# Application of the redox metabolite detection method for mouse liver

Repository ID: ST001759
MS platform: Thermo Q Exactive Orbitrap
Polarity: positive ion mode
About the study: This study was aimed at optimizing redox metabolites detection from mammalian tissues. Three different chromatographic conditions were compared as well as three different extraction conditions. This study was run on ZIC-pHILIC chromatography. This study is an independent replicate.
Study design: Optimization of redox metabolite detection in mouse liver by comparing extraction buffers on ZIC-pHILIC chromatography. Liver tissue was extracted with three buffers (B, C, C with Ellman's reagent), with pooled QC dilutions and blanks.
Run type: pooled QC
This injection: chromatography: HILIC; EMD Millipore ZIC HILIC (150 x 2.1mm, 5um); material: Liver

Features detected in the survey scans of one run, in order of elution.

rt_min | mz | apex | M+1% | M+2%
8.27 | 618.058 | 1.0e5 | - | -
8.27 | 449.367 | 3.3e4 | - | -
8.27 | 105.074 | 3.2e4 | - | -
8.27 | 270.120 | 3.1e4 | - | -
8.29 | 156.991 | 1.1e5 | - | -
8.29 | 854.158 | 8.2e4 | 37 | -
8.29 | 277.089 | 7.5e4 | - | -
8.29 | 157.170 | 2.5e4 | - | -
8.29 | 213.148 | 2.3e4 | - | -
8.29 | 326.147 | 2.3e4 | - | -
8.29 | 150.092 | 2.3e4 | - | -
8.32 | 236.014 | 2.0e5 | - | -
8.32 | 87.044 | 1.9e5 | - | -
8.32 | 139.018 | 1.2e5 | - | -
8.32 | 178.107 | 8.1e4 | - | -
8.32 | 164.067 | 7.1e4 | - | -
8.32 | 115.964 | 6.2e4 | - | -
8.32 | 201.016 | 4.7e4 | - | -
8.32 | 272.113 | 4.5e4 | - | -
8.32 | 207.057 | 4.0e4 | - | -
8.32 | 437.346 | 3.4e4 | - | -
8.32 | 374.063 | 3.4e4 | - | -
8.32 | 125.107 | 2.9e4 | - | -
8.32 | 312.105 | 2.9e4 | - | -
8.32 | 74.099 | 2.8e4 | - | -
8.32 | 252.159 | 2.7e4 | - | -
8.32 | 551.219 | 2.5e4 | - | -
8.32 | 180.045 | 2.4e4 | - | -
8.32 | 332.170 | 2.3e4 | - | -
8.32 | 298.347 | 2.2e4 | - | -
8.34 | 128.954 | 2.2e5 | - | -
8.34 | 291.155 | 4.4e4 | - | -
8.34 | 144.928 | 3.6e4 | - | -
8.34 | 200.165 | 3.3e4 | - | -
8.34 | 432.238 | 2.8e4 | - | -
8.34 | 193.159 | 2.8e4 | - | -
8.34 | 117.960 | 2.7e4 | - | -
8.34 | 786.599 | 2.5e4 | - | -
8.37 | 344.088 | 1.2e5 | - | -
8.37 | 570.457 | 3.7e4 | - | -
8.37 | 236.998 | 3.1e4 | - | -
8.37 | 128.071 | 2.8e4 | - | -
8.37 | 121.040 | 2.7e4 | - | -
8.39 | 255.009 | 4.2e4 | - | -
8.39 | 120.091 | 3.7e4 | - | -
8.39 | 178.123 | 3.2e4 | - | -
8.39 | 230.006 | 2.9e4 | - | -
8.39 | 178.131 | 2.8e4 | - | -
8.39 | 177.112 | 2.4e4 | - | -
8.42 | 357.213 | 5.4e4 | - | -
8.42 | 156.987 | 3.4e4 | - | -
8.42 | 512.416 | 3.1e4 | - | -
8.42 | 472.340 | 2.6e4 | - | -
8.42 | 101.107 | 2.6e4 | - | -
8.42 | 210.197 | 2.5e4 | - | -
8.42 | 222.005 | 2.1e4 | - | -
8.44 | 406.132 | 1.5e5 | 17 | -
8.44 | 139.018 | 1.2e5 | - | -
8.44 | 385.003 | 4.6e4 | - | -
8.44 | 141.051 | 4.6e4 | - | -
8.44 | 316.188 | 3.7e4 | - | -
8.47 | 202.069 | 2.0e5 | - | -
8.47 | 378.150 | 1.7e5 | 18 | -
8.47 | 521.382 | 1.0e5 | 36 | -
8.47 | 185.963 | 6.4e4 | - | -
8.47 | 180.978 | 5.9e4 | - | -
8.47 | 557.247 | 3.5e4 | - | -
8.47 | 153.128 | 2.9e4 | - | -
8.47 | 157.086 | 2.5e4 | - | -
8.47 | 133.101 | 2.2e4 | - | -
8.49 | 549.413 | 4.3e4 | - | -
8.52 | 400.132 | 2.0e5 | - | -
8.52 | 134.081 | 1.4e5 | - | -
8.52 | 399.081 | 6.2e4 | - | -
8.52 | 457.158 | 3.7e4 | - | -
8.52 | 193.095 | 3.4e4 | - | -
8.52 | 216.067 | 3.2e4 | - | -
8.52 | 178.071 | 3.1e4 | - | -
8.52 | 624.235 | 2.4e4 | - | -
8.54 | 141.999 | 1.6e5 | - | -
8.54 | 306.030 | 1.3e5 | - | -
8.54 | 250.051 | 1.0e5 | - | -
8.54 | 280.092 | 8.1e4 | - | -
8.54 | 148.097 | 7.3e4 | - | -
8.54 | 323.000 | 4.3e4 | - | -
8.54 | 320.170 | 3.9e4 | - | -
8.54 | 204.098 | 3.7e4 | - | -
8.54 | 219.018 | 3.5e4 | - | -
8.54 | 437.075 | 3.4e4 | - | -
8.54 | 185.154 | 2.7e4 | - | -
8.54 | 213.185 | 2.7e4 | - | -
8.54 | 96.044 | 2.7e4 | - | -
8.57 | 219.027 | 1.6e5 | - | -
8.57 | 129.066 | 1.5e5 | - | -
8.57 | 176.128 | 1.1e5 | - | -
8.57 | 493.350 | 1.0e5 | 36 | -
8.57 | 234.108 | 8.6e4 | - | -
8.57 | 377.050 | 8.6e4 | - | -
8.57 | 463.146 | 8.2e4 | - | -
8.57 | 274.092 | 7.4e4 | - | -
